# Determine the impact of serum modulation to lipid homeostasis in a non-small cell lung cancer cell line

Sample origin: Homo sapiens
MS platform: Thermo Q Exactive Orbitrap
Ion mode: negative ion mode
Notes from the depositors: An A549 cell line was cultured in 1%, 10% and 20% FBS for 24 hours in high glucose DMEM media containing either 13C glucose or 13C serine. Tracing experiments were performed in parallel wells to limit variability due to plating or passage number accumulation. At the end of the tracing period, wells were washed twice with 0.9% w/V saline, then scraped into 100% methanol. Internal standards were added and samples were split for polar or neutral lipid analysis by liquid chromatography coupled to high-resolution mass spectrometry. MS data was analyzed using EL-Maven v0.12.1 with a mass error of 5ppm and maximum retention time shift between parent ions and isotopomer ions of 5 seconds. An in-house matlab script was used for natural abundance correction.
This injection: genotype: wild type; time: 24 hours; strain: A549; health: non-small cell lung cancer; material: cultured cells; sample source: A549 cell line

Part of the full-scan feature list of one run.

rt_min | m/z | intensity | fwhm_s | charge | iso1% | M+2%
18.43 | 819.632 | 2.0e7 | 10 | 1 | 53 | 81
18.43 | 815.619 | 1.3e7 | 10 | - | - | -
18.43 | 812.609 | 5.5e6 | 9 | - | - | -
18.43 | 811.606 | 4.7e6 | 10 | - | - | -
18.43 | 831.672 | 4.4e6 | 10 | 1 | 47 | 90
18.43 | 835.685 | 2.9e6 | 9 | 1 | 34 | 56
18.43 | 875.580 | 1.1e6 | 12 | - | - | -
18.43 | 887.620 | 8.1e5 | 12 | 1 | 47 | 80
18.43 | 885.614 | 7.2e5 | 12 | - | - | -
18.43 | 839.699 | 6.6e5 | 9 | 1 | 21 | 22
18.43 | 921.232 | 5.4e5 | 998 | - | - | -
18.43 | 727.544 | 5.2e5 | 7 | - | - | -
18.43 | 745.563 | 5.1e5 | 9 | - | - | -
18.43 | 891.184 | 5.0e5 | 1017 | - | - | -
18.43 | 761.617 | 4.1e5 | 10 | 1 | 35 | 48
18.43 | 767.178 | 4.0e5 | 997 | - | - | -
18.43 | 874.577 | 3.7e5 | 13 | - | - | -
18.43 | 877.587 | 3.4e5 | 13 | - | - | -
18.43 | 756.600 | 3.3e5 | 8 | - | - | -
18.43 | 739.585 | 3.3e5 | 4 | - | - | -
18.43 | 760.614 | 2.8e5 | 8 | - | - | -
18.44 | 816.622 | 1.2e7 | 10 | - | - | -
18.44 | 814.616 | 8.8e6 | 10 | - | - | -
18.44 | 829.665 | 3.9e6 | 10 | 1 | 58 | -
18.44 | 847.630 | 1.3e6 | 10 | 1 | 51 | 14
18.44 | 1087.220 | 7.9e5 | 136 | - | - | -
18.44 | 907.215 | 5.0e5 | 1002 | 1 | 32 | -
18.44 | 985.245 | 4.8e5 | 143 | 1 | 36 | -
18.44 | 884.610 | 4.4e5 | 12 | - | - | -
18.44 | 1019.212 | 4.2e5 | 998 | - | - | -
18.45 | 827.658 | 3.2e6 | 10 | 1 | 69 | -
18.45 | 999.225 | 1.1e6 | 145 | 1 | 34 | -
18.45 | 1023.206 | 9.2e5 | 145 | - | - | -
18.45 | 747.569 | 6.9e5 | 10 | - | - | -
18.45 | 1191.266 | 6.3e5 | 138 | 1 | 53 | 19
18.45 | 1064.241 | 3.7e5 | 135 | 1 | 36 | -
18.45 | 640.127 | 3.6e5 | 1007 | - | - | -
18.45 | 1023.234 | 3.4e5 | 131 | - | - | -
18.45 | 1113.273 | 3.0e5 | 142 | - | - | -
18.46 | 615.572 | 2.1e6 | 7 | 1 | 40 | 10
18.46 | 703.138 | 1.7e6 | 1027 | - | - | -
18.46 | 1086.245 | 1.7e6 | 989 | 1 | 16 | -
18.46 | 767.152 | 1.6e6 | 1007 | 1 | 26 | -
18.46 | 873.574 | 9.3e5 | 11 | - | - | -
18.46 | 794.554 | 9.0e5 | 14 | 1 | 52 | -
18.46 | 876.584 | 5.7e5 | 12 | - | - | -
18.46 | 872.201 | 5.1e5 | 995 | - | - | -
18.46 | 759.611 | 4.8e5 | 9 | - | - | -
18.46 | 936.214 | 4.8e5 | 143 | - | - | -
18.46 | 971.230 | 4.2e5 | 1001 | - | - | -
18.46 | 882.604 | 3.6e5 | 11 | - | - | -
18.46 | 895.206 | 3.4e5 | 1000 | - | - | -
18.47 | 886.617 | 5.1e5 | 11 | - | - | -
18.47 | 821.573 | 3.8e5 | 15 | 1 | 43 | -
18.48 | 473.400 | 6.4e5 | 10 | 1 | 32 | -
18.49 | 1063.238 | 9.0e5 | 145 | - | - | -
18.49 | 955.198 | 4.3e5 | 1014 | - | - | -
18.49 | 1083.226 | 3.6e5 | 997 | - | - | -
18.49 | 1099.257 | 3.1e5 | 136 | - | - | -
18.50 | 830.598 | 1.7e7 | 11 | 1 | 48 | 23
18.50 | 861.702 | 5.4e5 | 11 | - | - | -
18.50 | 857.688 | 5.4e5 | 12 | - | - | -
18.50 | 793.555 | 5.2e5 | 6 | - | - | -
18.51 | 847.655 | 3.3e6 | 11 | 1 | 47 | 73
18.51 | 842.638 | 1.6e6 | 11 | - | - | -
18.51 | 790.546 | 1.3e6 | 6 | 1 | 53 | 25
18.51 | 898.586 | 7.6e5 | 11 | 1 | 55 | -
18.51 | 519.406 | 4.2e5 | 12 | 1 | 38 | -
18.51 | 823.580 | 4.2e5 | 13 | - | - | -
18.51 | 770.576 | 3.5e5 | 10 | - | - | -
18.51 | 1152.236 | 3.3e5 | 133 | - | - | -
18.52 | 833.607 | 1.8e7 | 11 | 1 | 46 | 35
18.52 | 841.635 | 1.7e6 | 12 | - | - | -
18.52 | 851.668 | 1.2e6 | 11 | 1 | 39 | -
18.52 | 839.628 | 1.1e6 | 11 | 1 | 85 | -
18.52 | 773.586 | 4.3e5 | 9 | 1 | 40 | -
18.53 | 843.641 | 2.6e6 | 11 | 1 | 70 | -
18.53 | 901.597 | 9.3e5 | 11 | 1 | 46 | 37
18.53 | 736.533 | 7.4e5 | 6 | 1 | 45 | 20
18.53 | 739.543 | 3.8e5 | 7 | 1 | 37 | -
18.54 | 863.709 | 4.0e5 | 11 | 1 | 32 | 49
18.54 | 820.569 | 3.8e5 | 13 | - | - | -
18.55 | 804.300 | 6.3e6 | 5 | 1 | 34 | 5
18.55 | 845.648 | 3.4e6 | 12 | 1 | 58 | -
18.55 | 794.270 | 2.2e6 | 5 | 1 | 28 | 28
18.55 | 859.695 | 5.6e5 | 12 | - | - | -
18.55 | 853.675 | 4.9e5 | 12 | 1 | 61 | 97
18.55 | 690.512 | 3.5e5 | 6 | 1 | 41 | -
18.55 | 858.692 | 3.3e5 | 9 | - | - | -
18.55 | 824.583 | 3.2e5 | 19 | - | - | -
18.56 | 821.289 | 6.5e5 | 5 | 1 | 30 | -
18.57 | 774.550 | 5.4e5 | 8 | - | - | -
18.57 | 1049.259 | 3.7e5 | 145 | 1 | 39 | -
18.59 | 729.571 | 1.5e6 | 7 | 1 | 74 | -
18.59 | 854.598 | 1.3e6 | 9 | 1 | 52 | -
18.59 | 1127.253 | 8.2e5 | 135 | - | - | -
18.59 | 735.592 | 6.7e5 | 8 | 1 | 37 | 50
18.59 | 724.554 | 5.2e5 | 8 | - | - | -
18.59 | 426.968 | 5.1e5 | 46 | - | - | -
18.59 | 869.649 | 2.9e5 | 8 | 1 | 60 | 93
